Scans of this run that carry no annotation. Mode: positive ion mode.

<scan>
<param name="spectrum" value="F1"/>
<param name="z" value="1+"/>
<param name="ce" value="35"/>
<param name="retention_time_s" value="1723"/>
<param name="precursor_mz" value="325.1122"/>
<mz>308.0970 291.1039 289.8300 272.1476 269.2039 268.1942 259.7640 254.0067 163.8167 144.9233</mz>
<int>278 102 999 291 421 147 137 90 65 80</int>
</scan>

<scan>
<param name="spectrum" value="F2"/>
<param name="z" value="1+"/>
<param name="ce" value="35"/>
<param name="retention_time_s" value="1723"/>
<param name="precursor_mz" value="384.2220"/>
<mz>375.7552 366.9577 366.0511 351.0934 349.0565 348.2638 325.7449 325.0335 252.1098 205.0038</mz>
<int>61 555 999 78 759 290 90 592 333 217</int>
</scan>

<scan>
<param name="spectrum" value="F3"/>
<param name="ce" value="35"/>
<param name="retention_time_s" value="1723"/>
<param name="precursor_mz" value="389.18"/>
<mz>380.1846 372.3874 371.2140 362.3708 342.9067 329.2501 300.0777 299.2613 269.2415 227.1149</mz>
<int>911 84 999 109 161 315 89 766 107 698</int>
</scan>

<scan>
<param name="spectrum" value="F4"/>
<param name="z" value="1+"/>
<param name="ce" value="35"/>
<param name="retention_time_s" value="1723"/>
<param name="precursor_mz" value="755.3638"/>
<mz>742.7968 738.0312 737.1813 735.9736 728.8348 710.4847 705.2162 696.0853 554.1252 550.0864</mz>
<int>999 816 557 164 319 167 68 342 87 143</int>
</scan>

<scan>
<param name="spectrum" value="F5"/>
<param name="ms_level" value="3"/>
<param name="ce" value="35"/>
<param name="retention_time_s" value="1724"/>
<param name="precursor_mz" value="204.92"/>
<mz>188.0740 169.3964 156.9644 126.8553 114.8569</mz>
<int>999 90 85 100 65</int>
</scan>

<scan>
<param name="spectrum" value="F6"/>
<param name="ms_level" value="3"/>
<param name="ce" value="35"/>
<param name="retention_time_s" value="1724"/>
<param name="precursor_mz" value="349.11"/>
<mz>332.2675 331.1439 321.4568 313.1479 301.2170 240.9982 202.1892 136.7891</mz>
<int>331 999 98 142 473 120 215 177</int>
</scan>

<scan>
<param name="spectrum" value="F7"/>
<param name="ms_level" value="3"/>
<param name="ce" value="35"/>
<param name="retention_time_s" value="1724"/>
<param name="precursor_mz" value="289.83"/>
<mz>262.3022 254.1495 244.1370 241.4103 236.1442 224.0970 188.1357 183.8087 156.0720 126.4937</mz>
<int>187 999 453 720 907 462 270 288 253 391</int>
</scan>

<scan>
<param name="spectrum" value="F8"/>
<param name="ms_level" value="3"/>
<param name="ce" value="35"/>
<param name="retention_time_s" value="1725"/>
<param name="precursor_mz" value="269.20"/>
<mz>253.0893 213.1257 212.1111</mz>
<int>232 999 384</int>
</scan>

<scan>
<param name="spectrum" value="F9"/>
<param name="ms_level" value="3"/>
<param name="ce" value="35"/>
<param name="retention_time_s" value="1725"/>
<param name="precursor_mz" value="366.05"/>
<mz>348.1573 338.2421 330.2578 320.2644 312.0627 300.1397 296.2614 222.0459 176.1123</mz>
<int>999 105 52 113 44 232 49 61 61</int>
</scan>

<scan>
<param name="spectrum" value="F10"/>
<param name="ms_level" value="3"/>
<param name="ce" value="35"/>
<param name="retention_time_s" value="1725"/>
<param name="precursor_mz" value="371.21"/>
<mz>362.3563 353.2105 347.4039 346.7884 341.1367 338.2811 333.5376 319.9423 253.0876 205.3827</mz>
<int>450 999 475 593 444 182 168 548 173 168</int>
</scan>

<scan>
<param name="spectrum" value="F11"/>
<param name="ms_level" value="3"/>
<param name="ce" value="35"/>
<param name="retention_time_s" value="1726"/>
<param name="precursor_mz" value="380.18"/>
<mz>371.2537 362.2371 347.1736 342.8360 334.3280 333.6237 328.9722 324.5516 319.9525 310.7868</mz>
<int>999 713 623 71 91 227 173 94 215 111</int>
</scan>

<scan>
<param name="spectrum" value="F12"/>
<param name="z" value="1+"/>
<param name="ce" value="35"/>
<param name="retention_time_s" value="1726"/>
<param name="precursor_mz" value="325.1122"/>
<mz>307.0184 289.0034 288.3488 271.0727 269.2319 268.1294 258.7640 253.1193 216.8870 144.9227</mz>
<int>210 999 257 313 153 259 185 70 45 82</int>
</scan>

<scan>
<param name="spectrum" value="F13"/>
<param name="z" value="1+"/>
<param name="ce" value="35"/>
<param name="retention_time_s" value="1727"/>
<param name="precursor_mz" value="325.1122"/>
<mz>308.1599 289.8511 272.0117 269.2720 268.1854 260.0270 259.2861 223.9865 211.1386</mz>
<int>262 999 255 222 136 83 62 46 81</int>
</scan>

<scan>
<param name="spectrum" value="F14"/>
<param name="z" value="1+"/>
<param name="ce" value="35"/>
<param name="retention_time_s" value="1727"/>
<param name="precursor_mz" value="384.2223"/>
<mz>374.7360 367.2359 366.3313 365.6989 349.1529 348.2867 325.1056 294.2020 252.0436 222.1940</mz>
<int>106 150 999 132 811 192 332 305 219 95</int>
</scan>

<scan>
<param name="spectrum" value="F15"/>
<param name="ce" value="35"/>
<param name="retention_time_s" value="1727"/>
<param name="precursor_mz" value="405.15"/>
<mz>387.3462 386.7323 385.0061 369.0049 367.0904 345.2830 315.1707 285.0420 243.1873 225.1358</mz>
<int>999 249 580 103 53 202 536 55 244 50</int>
</scan>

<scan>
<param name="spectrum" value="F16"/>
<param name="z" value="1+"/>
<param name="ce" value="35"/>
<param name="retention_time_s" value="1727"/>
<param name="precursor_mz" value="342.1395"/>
<mz>326.0365 325.1274 307.0624 289.7627 288.9130 270.8709 259.0631 253.0123 217.0171 165.1068</mz>
<int>357 999 184 147 409 142 319 180 172 95</int>
</scan>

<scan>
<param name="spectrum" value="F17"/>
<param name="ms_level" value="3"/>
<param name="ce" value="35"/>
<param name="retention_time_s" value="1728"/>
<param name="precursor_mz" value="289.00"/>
<mz>271.1444 258.7289 252.9018 241.0100 223.2083 222.5845 211.0287 198.9563 197.4356 126.8657</mz>
<int>999 934 793 355 391 227 444 273 239 200</int>
</scan>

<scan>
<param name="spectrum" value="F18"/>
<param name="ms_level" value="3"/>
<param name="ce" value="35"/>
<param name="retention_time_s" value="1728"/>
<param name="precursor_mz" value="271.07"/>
<mz>253.0699 241.1012 235.1813 197.3716 192.8944 181.0813 177.1159 164.9320 162.8530 135.0664</mz>
<int>999 754 474 405 364 200 225 192 297 253</int>
</scan>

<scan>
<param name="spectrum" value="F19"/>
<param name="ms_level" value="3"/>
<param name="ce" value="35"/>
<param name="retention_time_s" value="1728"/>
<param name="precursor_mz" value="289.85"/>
<mz>272.0801 230.1684 206.1427 200.2016</mz>
<int>853 344 999 420</int>
</scan>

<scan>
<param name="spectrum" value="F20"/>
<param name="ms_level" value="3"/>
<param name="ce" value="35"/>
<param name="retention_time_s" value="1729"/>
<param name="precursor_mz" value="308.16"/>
<mz>290.1741 280.4604 264.2025 260.1727</mz>
<int>354 999 223 823</int>
</scan>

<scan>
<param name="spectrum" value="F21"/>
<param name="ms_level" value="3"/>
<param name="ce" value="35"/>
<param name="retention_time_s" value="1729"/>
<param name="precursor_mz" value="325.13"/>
<mz>307.2471 297.2687 289.0533 279.0912 271.2712 252.8701 242.1182 236.8747 216.8911 146.0824</mz>
<int>999 123 388 144 436 368 187 312 183 210</int>
</scan>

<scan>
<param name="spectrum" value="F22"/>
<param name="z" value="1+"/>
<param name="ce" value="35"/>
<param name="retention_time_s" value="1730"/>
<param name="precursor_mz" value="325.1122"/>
<mz>306.9272 288.9544 288.3199 270.9521 269.2017 268.1587 258.8412 253.0239 162.8934 144.8790</mz>
<int>180 999 194 322 124 270 170 123 148 70</int>
</scan>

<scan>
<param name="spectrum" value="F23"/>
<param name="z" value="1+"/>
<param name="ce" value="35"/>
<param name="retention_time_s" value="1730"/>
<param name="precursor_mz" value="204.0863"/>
<mz>186.0605 167.9921 156.0347 149.9962 145.0129 143.9691 137.9288 125.9875 113.9742 95.9585</mz>
<int>354 999 232 124 44 116 251 232 619 135</int>
</scan>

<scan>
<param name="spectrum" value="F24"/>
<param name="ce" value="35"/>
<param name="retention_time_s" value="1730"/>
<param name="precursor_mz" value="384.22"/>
<mz>367.0410 366.0770 349.1967 348.1106 325.0696 294.7042 288.9355 252.0572 234.0377 204.7784</mz>
<int>348 731 999 222 362 114 117 79 79 98</int>
</scan>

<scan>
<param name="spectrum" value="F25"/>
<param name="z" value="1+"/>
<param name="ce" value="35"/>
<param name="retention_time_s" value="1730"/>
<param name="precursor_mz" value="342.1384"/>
<mz>333.1825 325.0753 324.2350 306.3058 294.0869 288.7805 270.9226 256.8591 163.9833 162.8160</mz>
<int>152 999 487 64 74 562 71 62 198 97</int>
</scan>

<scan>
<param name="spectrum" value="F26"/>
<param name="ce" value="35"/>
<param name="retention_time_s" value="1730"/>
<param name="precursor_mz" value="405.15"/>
<mz>395.6895 387.2784 385.0650 362.9163 345.1848 315.2070 304.1093 285.1131 243.2117 167.1207</mz>
<int>179 999 440 53 128 114 70 67 116 66</int>
</scan>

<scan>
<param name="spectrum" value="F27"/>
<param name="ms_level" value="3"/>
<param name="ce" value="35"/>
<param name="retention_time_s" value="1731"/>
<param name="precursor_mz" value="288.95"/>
<mz>271.0912 253.0191 241.2430 235.1115 223.0785 199.2279 196.7425 195.0398 152.9970 126.8634</mz>
<int>999 620 384 75 240 88 102 81 86 83</int>
</scan>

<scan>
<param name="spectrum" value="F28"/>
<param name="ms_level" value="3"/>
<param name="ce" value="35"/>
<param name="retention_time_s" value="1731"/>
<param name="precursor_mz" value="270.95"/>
<mz>253.0676 241.1139 217.2038 210.6034 205.0129 192.9458 168.9932 140.5047 133.0981 127.0420</mz>
<int>999 268 156 170 204 208 220 111 202 312</int>
</scan>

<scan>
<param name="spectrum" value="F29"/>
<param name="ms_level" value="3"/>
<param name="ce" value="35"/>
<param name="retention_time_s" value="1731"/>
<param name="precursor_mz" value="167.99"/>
<mz>149.9056 139.9434 137.9154 126.0311 123.7486 109.9601 97.8906 68.9289</mz>
<int>348 48 292 553 54 999 46 68</int>
</scan>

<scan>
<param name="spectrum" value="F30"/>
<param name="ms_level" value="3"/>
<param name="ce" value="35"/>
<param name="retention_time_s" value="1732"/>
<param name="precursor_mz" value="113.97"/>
<mz>95.8872</mz>
<int>999</int>
</scan>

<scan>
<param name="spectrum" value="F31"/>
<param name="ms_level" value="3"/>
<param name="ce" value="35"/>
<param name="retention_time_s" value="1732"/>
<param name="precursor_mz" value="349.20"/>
<mz>331.1784 295.0472 186.9296</mz>
<int>999 267 410</int>
</scan>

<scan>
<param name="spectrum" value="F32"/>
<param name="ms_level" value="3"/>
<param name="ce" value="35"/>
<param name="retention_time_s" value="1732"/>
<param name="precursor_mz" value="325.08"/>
<mz>307.0213 289.0202 278.9221 278.2699 271.0399 258.7413 253.1281 217.2611 163.0794 144.9746</mz>
<int>148 999 48 64 460 394 166 78 61 53</int>
</scan>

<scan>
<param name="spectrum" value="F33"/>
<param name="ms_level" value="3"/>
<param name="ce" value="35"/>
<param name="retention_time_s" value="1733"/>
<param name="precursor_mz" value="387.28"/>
<mz>369.1076 366.6982 357.3214 343.1470 309.2579 297.1461 284.6524 242.8841 225.2788 163.8228</mz>
<int>999 85 701 212 70 82 58 240 57 83</int>
</scan>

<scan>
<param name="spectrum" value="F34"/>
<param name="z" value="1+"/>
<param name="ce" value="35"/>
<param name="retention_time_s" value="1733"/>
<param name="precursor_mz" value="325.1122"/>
<mz>307.0567 288.7928 271.0245 269.2700 268.1673 258.9244 253.0034 162.8707 144.8183</mz>
<int>155 999 192 134 215 95 76 116 72</int>
</scan>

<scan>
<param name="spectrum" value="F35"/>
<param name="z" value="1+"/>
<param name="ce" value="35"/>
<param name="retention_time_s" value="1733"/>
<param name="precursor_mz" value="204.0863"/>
<mz>185.9830 167.9971 156.0270 149.9725 144.0004 137.9418 125.9456 114.0318 95.8759</mz>
<int>416 999 190 83 112 257 204 513 154</int>
</scan>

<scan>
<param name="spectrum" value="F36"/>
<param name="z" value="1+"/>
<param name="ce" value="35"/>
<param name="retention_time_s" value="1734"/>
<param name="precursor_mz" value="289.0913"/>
<mz>279.9641 271.0594 253.1761 243.0997 240.9919 228.9920 199.0172 169.1172 144.8300 126.9530</mz>
<int>108 999 115 114 91 52 65 90 102 243</int>
</scan>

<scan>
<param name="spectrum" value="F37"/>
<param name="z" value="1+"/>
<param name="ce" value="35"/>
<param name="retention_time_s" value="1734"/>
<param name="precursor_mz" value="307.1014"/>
<mz>290.1299 288.9667 279.0974 271.2244 261.1886 181.0268 162.8628 144.8912 129.9727 127.0026</mz>
<int>167 999 184 330 101 93 66 260 85 65</int>
</scan>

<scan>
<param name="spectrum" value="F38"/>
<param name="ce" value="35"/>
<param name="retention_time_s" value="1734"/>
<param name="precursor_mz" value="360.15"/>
<mz>350.9524 342.4132 324.8411 314.1811 181.9780</mz>
<int>52 428 999 139 44</int>
</scan>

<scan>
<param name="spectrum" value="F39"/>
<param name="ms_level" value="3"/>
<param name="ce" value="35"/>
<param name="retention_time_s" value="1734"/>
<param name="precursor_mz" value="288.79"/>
<mz>271.3814 270.7145 258.7322 242.7742 234.9454 226.9800 225.1274 210.9673 186.9323 171.0258</mz>
<int>175 999 103 321 234 122 252 382 320 370</int>
</scan>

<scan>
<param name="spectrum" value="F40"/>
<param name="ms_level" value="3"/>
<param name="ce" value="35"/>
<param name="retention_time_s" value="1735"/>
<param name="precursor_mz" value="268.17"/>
<mz>252.2912 212.1026</mz>
<int>53 999</int>
</scan>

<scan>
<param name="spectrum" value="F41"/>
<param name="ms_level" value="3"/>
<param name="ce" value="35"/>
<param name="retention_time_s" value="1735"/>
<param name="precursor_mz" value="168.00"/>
<mz>149.9600 139.9057 137.8963 126.9146 125.9496 124.0544 122.1146 109.8730</mz>
<int>674 50 324 143 999 49 87 967</int>
</scan>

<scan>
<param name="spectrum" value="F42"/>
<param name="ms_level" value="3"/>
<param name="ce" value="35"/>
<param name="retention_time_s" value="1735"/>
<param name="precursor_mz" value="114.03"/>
<mz>95.8837</mz>
<int>999</int>
</scan>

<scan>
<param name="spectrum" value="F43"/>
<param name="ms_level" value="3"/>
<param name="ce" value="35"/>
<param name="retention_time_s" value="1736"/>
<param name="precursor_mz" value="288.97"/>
<mz>271.0905 261.0318 259.3233 252.9819 243.0780 241.1702 210.8081 191.5972 180.9304 116.9585</mz>
<int>999 640 118 261 404 319 362 104 114 128</int>
</scan>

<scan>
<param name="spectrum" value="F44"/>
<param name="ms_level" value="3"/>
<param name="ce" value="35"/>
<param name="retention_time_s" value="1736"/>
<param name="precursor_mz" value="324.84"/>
<mz>288.8503 271.1267 252.9608 217.0661 163.1369</mz>
<int>335 422 263 999 738</int>
</scan>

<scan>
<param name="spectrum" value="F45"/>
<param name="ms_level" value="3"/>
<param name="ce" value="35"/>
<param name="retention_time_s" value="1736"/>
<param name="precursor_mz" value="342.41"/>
<mz>325.1219 324.3048 314.3223 312.4678 306.1410 289.1573 196.0613 182.2007 162.2911 144.9367</mz>
<int>111 999 575 176 179 140 268 111 495 555</int>
</scan>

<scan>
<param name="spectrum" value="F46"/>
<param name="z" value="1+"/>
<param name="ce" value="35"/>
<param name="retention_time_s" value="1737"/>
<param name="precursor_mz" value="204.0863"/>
<mz>186.0115 167.9784 156.0077 150.0717 145.0061 143.8985 137.8961 125.9188 113.9301 95.9483</mz>
<int>371 999 190 74 40 106 284 241 581 148</int>
</scan>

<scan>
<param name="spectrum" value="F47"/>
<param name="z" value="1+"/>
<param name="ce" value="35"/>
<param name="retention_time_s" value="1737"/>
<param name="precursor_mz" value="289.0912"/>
<mz>280.1806 270.9523 253.1721 223.0576 217.1537 199.0234 169.0420 162.9351 144.8430 126.9711</mz>
<int>230 999 288 234 74 132 91 84 85 327</int>
</scan>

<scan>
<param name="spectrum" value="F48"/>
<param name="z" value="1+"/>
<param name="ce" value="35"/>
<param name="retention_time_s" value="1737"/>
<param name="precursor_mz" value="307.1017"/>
<mz>289.9287 289.0170 278.9366 271.0710 261.1379 253.0393 243.1352 229.0240 199.0510 144.9367</mz>
<int>103 999 80 321 171 76 66 88 76 215</int>
</scan>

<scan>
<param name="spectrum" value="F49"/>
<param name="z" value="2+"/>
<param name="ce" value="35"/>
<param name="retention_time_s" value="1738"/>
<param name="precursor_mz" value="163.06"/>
<mz>144.8655 134.7932 126.8645 116.8537 114.8840 96.9304</mz>
<int>999 133 49 553 87 83</int>
</scan>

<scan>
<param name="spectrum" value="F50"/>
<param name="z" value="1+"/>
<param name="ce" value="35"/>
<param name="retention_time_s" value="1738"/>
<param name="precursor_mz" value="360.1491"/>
<mz>343.1627 342.1364 341.3286 332.3408 324.9500 324.2363 314.1365 289.0584 180.0190 162.8592</mz>
<int>56 570 104 67 999 90 214 89 41 41</int>
</scan>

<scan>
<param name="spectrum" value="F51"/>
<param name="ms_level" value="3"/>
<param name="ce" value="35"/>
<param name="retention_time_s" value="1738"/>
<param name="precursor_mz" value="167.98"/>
<mz>150.0072 140.2732 138.0504 126.9548 125.9137 121.9542 109.9431</mz>
<int>401 42 155 92 520 56 999</int>
</scan>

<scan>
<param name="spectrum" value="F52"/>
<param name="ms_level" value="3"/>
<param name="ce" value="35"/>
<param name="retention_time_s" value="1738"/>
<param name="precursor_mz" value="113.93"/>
<mz>95.8705</mz>
<int>999</int>
</scan>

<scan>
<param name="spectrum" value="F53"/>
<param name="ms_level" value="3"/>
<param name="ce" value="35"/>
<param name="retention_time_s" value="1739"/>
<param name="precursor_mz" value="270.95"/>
<mz>253.0498 243.0333 225.0048 223.1421 211.1557 207.0896 187.1325 185.0293 137.8796 126.7759</mz>
<int>999 683 922 565 446 554 754 536 561 455</int>
</scan>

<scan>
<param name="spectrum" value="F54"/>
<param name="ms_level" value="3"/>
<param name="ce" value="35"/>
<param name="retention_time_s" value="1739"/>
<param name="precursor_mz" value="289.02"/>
<mz>287.3152 276.6599 270.9792 261.1700 253.2634 241.4916 196.8641 186.7272 164.9839 99.0720</mz>
<int>358 286 999 458 528 256 332 207 299 157</int>
</scan>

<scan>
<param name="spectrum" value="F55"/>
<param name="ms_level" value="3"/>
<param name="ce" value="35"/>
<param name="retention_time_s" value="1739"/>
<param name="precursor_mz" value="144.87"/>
<mz>126.8423 114.8328 109.1068 103.1169 100.9221 99.0761 96.7181 87.1575 84.8555</mz>
<int>999 95 54 128 109 193 122 68 554</int>
</scan>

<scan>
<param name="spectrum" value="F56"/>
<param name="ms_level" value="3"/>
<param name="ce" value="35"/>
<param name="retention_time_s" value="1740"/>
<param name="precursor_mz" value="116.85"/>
<mz>98.9151 73.2834 70.8903 68.9597 60.6372</mz>
<int>999 117 403 314 148</int>
</scan>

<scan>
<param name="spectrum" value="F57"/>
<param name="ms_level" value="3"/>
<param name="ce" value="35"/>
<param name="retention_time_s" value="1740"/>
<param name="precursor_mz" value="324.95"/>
<mz>307.1200 288.7852 271.3287 261.0653 163.3183 144.8751</mz>
<int>265 999 315 122 356 504</int>
</scan>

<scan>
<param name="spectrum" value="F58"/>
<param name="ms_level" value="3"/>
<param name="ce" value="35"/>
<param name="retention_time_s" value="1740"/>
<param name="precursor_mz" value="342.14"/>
<mz>325.1425 324.1905 314.3216 296.0401 293.7990 289.1960 285.7848 270.2841 268.2719 241.8908</mz>
<int>134 999 578 180 202 100 148 144 148 93</int>
</scan>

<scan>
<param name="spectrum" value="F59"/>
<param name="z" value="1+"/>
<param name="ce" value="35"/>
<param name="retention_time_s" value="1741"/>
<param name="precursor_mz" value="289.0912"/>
<mz>280.0286 271.0054 261.1294 253.0173 242.9753 222.9015 200.1506 199.1516 144.9000 126.9452</mz>
<int>246 999 83 364 113 211 123 139 143 458</int>
</scan>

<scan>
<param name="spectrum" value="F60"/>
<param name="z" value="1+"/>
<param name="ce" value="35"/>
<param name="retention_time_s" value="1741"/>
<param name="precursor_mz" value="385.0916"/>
<mz>367.0575 348.9987 336.7364 325.0372 318.9408 307.0623 301.1884 294.8874 277.0121 258.9195</mz>
<int>999 462 57 629 65 62 85 587 262 76</int>
</scan>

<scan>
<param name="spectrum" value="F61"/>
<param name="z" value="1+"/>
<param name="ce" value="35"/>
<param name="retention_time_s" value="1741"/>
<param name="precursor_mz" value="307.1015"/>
<mz>298.1733 289.0129 271.1715 261.0733 259.0616 253.2609 229.0844 180.8707 162.9624 145.1202</mz>
<int>64 999 363 89 82 97 121 70 95 159</int>
</scan>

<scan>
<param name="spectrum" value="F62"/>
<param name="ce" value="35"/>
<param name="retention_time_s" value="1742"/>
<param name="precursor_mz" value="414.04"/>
<mz>396.2370 395.4444 350.0870 334.1744 324.0266 301.1450 299.1772 294.0549</mz>
<int>271 199 48 57 999 45 44 240</int>
</scan>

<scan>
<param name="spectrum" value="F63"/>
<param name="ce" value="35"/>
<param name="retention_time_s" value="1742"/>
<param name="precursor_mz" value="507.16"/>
<mz>489.2137 471.1642 387.1961 345.2811</mz>
<int>999 694 98 163</int>
</scan>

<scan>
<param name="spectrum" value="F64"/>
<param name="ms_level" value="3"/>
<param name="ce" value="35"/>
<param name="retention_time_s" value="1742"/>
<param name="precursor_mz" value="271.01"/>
<mz>253.1469 243.3687 229.0892 224.9030 216.8675 208.8609 182.7823 147.0079 116.9204 110.9567</mz>
<int>999 595 147 293 320 195 145 184 143 241</int>
</scan>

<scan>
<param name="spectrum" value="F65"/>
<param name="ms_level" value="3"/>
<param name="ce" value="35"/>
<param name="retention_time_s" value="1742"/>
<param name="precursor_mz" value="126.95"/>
<mz>108.9607 98.9237 81.0916</mz>
<int>999 463 170</int>
</scan>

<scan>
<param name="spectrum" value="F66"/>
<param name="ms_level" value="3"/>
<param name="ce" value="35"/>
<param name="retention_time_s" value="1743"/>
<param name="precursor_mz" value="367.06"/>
<mz>349.1657 337.0475 331.1879 319.1713 306.9672 301.1883 277.1029 258.9661 222.9571</mz>
<int>999 130 45 60 55 247 42 41 55</int>
</scan>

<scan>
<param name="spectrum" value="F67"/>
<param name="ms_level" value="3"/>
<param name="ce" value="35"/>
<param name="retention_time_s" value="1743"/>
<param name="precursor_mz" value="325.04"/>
<mz>307.0095 288.8995 264.9359 247.0613 234.7525</mz>
<int>823 116 999 97 55</int>
</scan>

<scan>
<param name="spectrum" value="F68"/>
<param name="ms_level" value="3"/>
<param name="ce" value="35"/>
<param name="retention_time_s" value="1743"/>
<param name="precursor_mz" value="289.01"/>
<mz>271.1273 261.1182 252.8544 243.0157 241.1541 234.9141 230.0305 215.0592 152.4797 145.1964</mz>
<int>999 264 80 242 75 75 98 105 113 144</int>
</scan>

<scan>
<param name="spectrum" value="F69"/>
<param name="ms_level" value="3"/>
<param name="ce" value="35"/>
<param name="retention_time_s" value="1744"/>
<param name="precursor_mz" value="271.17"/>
<mz>253.4013 252.7974 243.1252 225.0176 193.2076 183.1962 173.0899 158.9440 140.9390 109.0530</mz>
<int>432 999 309 800 290 210 167 174 156 210</int>
</scan>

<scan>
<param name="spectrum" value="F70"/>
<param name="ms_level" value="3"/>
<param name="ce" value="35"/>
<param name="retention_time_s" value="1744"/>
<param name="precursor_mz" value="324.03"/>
<mz>306.0212 287.8865 263.9862 252.0331 246.9613 240.0989 234.1177 233.5102 215.7451 161.7714</mz>
<int>712 999 386 108 109 197 582 172 122 98</int>
</scan>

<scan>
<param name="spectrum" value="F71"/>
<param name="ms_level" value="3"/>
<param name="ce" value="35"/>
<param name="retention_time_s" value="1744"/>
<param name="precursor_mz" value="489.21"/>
<mz>472.3232 471.2070 453.0284 423.2061 345.2383</mz>
<int>65 999 63 64 152</int>
</scan>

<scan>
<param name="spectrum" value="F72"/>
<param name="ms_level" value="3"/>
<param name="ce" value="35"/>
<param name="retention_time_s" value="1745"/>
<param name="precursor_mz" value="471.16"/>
<mz>453.1260 435.2509 423.1570 330.1374</mz>
<int>235 56 999 136</int>
</scan>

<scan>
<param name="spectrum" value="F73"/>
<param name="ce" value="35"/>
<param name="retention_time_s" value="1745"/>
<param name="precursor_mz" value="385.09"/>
<mz>367.0848 366.3803 349.0118 324.9881 307.0246 301.1849 294.9445 276.9358 259.1620 252.1277</mz>
<int>999 136 398 454 43 52 500 246 64 42</int>
</scan>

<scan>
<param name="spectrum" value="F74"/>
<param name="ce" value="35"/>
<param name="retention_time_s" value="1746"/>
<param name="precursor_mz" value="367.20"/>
<mz>357.9641 350.3573 349.1111 331.0836 307.1633 300.7638 298.1185 246.8598 204.9377 187.0582</mz>
<int>158 72 999 162 85 102 226 120 628 215</int>
</scan>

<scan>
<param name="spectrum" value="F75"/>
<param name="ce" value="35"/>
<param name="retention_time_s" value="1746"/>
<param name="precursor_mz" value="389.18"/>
<mz>379.7590 372.2293 371.1876 330.3990 329.2860 299.2430 269.1803 228.1855 227.1010 185.0286</mz>
<int>95 59 999 67 577 886 143 80 934 132</int>
</scan>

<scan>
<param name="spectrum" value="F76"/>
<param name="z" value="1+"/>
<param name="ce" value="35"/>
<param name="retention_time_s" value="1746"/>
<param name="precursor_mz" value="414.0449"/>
<mz>405.1834 404.4470 396.1758 395.3600 378.1451 324.0004 294.0538 252.1255</mz>
<int>43 40 264 126 67 999 320 65</int>
</scan>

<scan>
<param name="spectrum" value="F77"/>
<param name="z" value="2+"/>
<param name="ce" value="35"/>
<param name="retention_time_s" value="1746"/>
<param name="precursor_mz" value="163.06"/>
<mz>144.9274 135.0591 126.8887 116.9046 114.8985 106.8691</mz>
<int>999 126 93 653 149 103</int>
</scan>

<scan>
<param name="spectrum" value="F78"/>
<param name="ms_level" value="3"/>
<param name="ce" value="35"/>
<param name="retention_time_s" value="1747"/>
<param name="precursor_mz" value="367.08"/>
<mz>349.1404 337.0428 318.9974 306.8935 301.2217 277.0698 259.1364 223.0381</mz>
<int>999 109 65 67 119 129 60 47</int>
</scan>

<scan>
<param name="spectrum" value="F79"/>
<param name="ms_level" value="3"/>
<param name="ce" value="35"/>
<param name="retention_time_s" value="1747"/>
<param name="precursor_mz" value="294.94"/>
<mz>286.2432 277.0446 265.0455 258.8978 249.6722</mz>
<int>129 999 432 75 200</int>
</scan>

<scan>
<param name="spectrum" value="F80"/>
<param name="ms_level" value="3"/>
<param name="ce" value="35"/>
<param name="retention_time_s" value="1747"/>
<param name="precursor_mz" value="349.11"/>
<mz>332.2020 331.5779 313.2470 308.2029 305.1159 303.0366 301.1209 293.0998 259.0542 204.8501</mz>
<int>999 500 205 414 235 105 153 126 172 129</int>
</scan>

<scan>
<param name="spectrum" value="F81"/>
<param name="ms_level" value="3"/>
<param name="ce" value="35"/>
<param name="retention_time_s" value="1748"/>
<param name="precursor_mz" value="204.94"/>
<mz>188.1735 187.0897 182.3648 127.0502 114.5516</mz>
<int>999 250 290 210 286</int>
</scan>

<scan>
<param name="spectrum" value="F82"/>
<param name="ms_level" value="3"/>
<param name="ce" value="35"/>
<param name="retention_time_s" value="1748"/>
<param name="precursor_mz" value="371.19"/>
<mz>353.3719 341.2934 327.1883 209.0571 116.5063</mz>
<int>498 999 515 175 247</int>
</scan>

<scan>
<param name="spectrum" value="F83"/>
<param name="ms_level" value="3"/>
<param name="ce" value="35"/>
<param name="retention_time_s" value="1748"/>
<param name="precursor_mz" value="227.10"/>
<mz>207.4080</mz>
<int>999</int>
</scan>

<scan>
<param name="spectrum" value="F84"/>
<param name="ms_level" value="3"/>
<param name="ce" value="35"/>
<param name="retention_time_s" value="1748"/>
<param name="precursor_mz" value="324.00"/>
<mz>306.0082 287.9644 278.7737 269.8597 257.8075 240.0201 233.9144 203.8662 195.8029 185.8875</mz>
<int>621 999 143 357 133 78 666 81 77 66</int>
</scan>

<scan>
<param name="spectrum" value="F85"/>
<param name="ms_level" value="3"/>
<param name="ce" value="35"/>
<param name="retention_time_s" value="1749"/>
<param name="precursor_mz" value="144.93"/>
<mz>127.0224 116.9801 108.8981 103.9485 98.9193 86.9815 84.8493 80.9975 70.9676</mz>
<int>999 130 95 50 279 175 206 81 137</int>
</scan>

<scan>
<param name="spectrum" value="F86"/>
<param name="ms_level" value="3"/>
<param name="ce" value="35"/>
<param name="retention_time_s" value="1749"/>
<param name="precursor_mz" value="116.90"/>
<mz>98.9260 70.9876 68.9964</mz>
<int>999 166 349</int>
</scan>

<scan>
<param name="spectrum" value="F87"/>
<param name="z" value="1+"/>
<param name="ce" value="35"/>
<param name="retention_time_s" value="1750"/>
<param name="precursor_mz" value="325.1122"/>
<mz>308.1175 289.8277 271.9568 270.1915 269.1461 260.0665 253.9479 213.1804 211.0744 163.9474</mz>
<int>263 999 237 101 355 113 88 94 143 78</int>
</scan>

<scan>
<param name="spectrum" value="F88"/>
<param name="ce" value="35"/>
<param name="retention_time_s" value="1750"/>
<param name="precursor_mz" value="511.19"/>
<mz>493.2905 475.2416 457.1700 445.3366 349.2370 331.0891 292.1797 258.2028</mz>
<int>999 457 137 60 357 327 86 77</int>
</scan>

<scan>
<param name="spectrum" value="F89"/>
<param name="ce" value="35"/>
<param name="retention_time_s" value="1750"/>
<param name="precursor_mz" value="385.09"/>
<mz>367.1482 366.4226 349.1058 325.0298 307.0390 301.0359 294.9014 277.0590 259.0563 252.1162</mz>
<int>999 94 302 596 90 55 829 219 95 74</int>
</scan>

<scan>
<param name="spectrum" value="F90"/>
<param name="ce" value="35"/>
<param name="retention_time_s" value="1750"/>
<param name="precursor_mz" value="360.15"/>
<mz>343.3745 342.2139 332.1340 324.9376 324.3288 314.2521 306.8193 271.0049 182.0666 165.0542</mz>
<int>85 999 74 921 135 559 79 73 199 80</int>
</scan>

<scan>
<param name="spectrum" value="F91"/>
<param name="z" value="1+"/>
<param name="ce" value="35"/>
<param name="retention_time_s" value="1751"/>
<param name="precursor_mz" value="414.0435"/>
<mz>396.3002 341.9081 333.1534 324.1043 294.2080 282.1640 252.1198</mz>
<int>232 42 133 999 126 50 51</int>
</scan>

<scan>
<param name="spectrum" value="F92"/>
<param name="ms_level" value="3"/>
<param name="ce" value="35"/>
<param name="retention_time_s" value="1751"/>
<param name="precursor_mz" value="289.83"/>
<mz>254.2488 244.1674 236.1236</mz>
<int>724 971 999</int>
</scan>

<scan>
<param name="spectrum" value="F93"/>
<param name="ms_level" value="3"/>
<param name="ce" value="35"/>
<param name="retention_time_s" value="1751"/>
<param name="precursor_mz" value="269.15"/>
<mz>253.2449 213.0488 212.0779 108.8798</mz>
<int>170 999 423 41</int>
</scan>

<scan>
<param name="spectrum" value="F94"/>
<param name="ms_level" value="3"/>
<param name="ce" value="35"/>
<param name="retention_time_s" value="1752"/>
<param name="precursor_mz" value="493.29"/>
<mz>475.2281 457.0908 444.9906 439.2096 420.3454 377.2368 331.1147 295.2103 292.0828 258.1726</mz>
<int>999 134 126 135 47 52 434 71 91 122</int>
</scan>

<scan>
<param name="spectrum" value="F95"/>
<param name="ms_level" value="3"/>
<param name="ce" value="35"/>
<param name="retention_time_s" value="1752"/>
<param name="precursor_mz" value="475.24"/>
<mz>457.2964 439.2853 427.2375 403.1971 402.2834 393.3688 384.3836 313.1909 274.0548 258.2714</mz>
<int>999 213 120 80 107 80 143 115 77 61</int>
</scan>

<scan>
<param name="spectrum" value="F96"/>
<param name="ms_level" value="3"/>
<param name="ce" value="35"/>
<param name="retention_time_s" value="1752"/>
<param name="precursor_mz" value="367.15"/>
<mz>348.9778 337.1537 331.1536 307.0262 301.0568 277.1312 259.1770 222.7426</mz>
<int>999 69 132 50 274 184 49 46</int>
</scan>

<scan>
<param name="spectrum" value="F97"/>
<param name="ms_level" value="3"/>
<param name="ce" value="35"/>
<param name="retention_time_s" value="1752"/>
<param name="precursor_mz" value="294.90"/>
<mz>276.9864 265.1071 223.0609</mz>
<int>999 246 163</int>
</scan>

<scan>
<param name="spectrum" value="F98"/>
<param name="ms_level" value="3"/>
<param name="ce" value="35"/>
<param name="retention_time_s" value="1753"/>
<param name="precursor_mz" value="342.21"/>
<mz>324.2231 314.1803 296.2173 294.1507 278.3968 270.0989 259.1316 208.2791 162.6243 144.9518</mz>
<int>171 999 307 171 107 215 162 303 415 131</int>
</scan>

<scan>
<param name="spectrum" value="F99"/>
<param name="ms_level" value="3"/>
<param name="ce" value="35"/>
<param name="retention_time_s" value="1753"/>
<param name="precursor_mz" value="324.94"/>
<mz>288.5776 271.1648 162.6479 144.7941</mz>
<int>521 168 999 660</int>
</scan>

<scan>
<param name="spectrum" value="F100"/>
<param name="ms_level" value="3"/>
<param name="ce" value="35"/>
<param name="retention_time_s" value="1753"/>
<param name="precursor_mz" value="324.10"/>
<mz>305.9914 288.0388 263.9550 257.6763 240.0557 234.0372 228.1262 186.1161</mz>
<int>404 999 234 71 212 404 75 43</int>
</scan>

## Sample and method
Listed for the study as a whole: food metagenome, blank sample
Instrument: LTQ-FT (Thermo Fisher Scientific)
Sample: food: Honey; organism: food metagenome
Dataset: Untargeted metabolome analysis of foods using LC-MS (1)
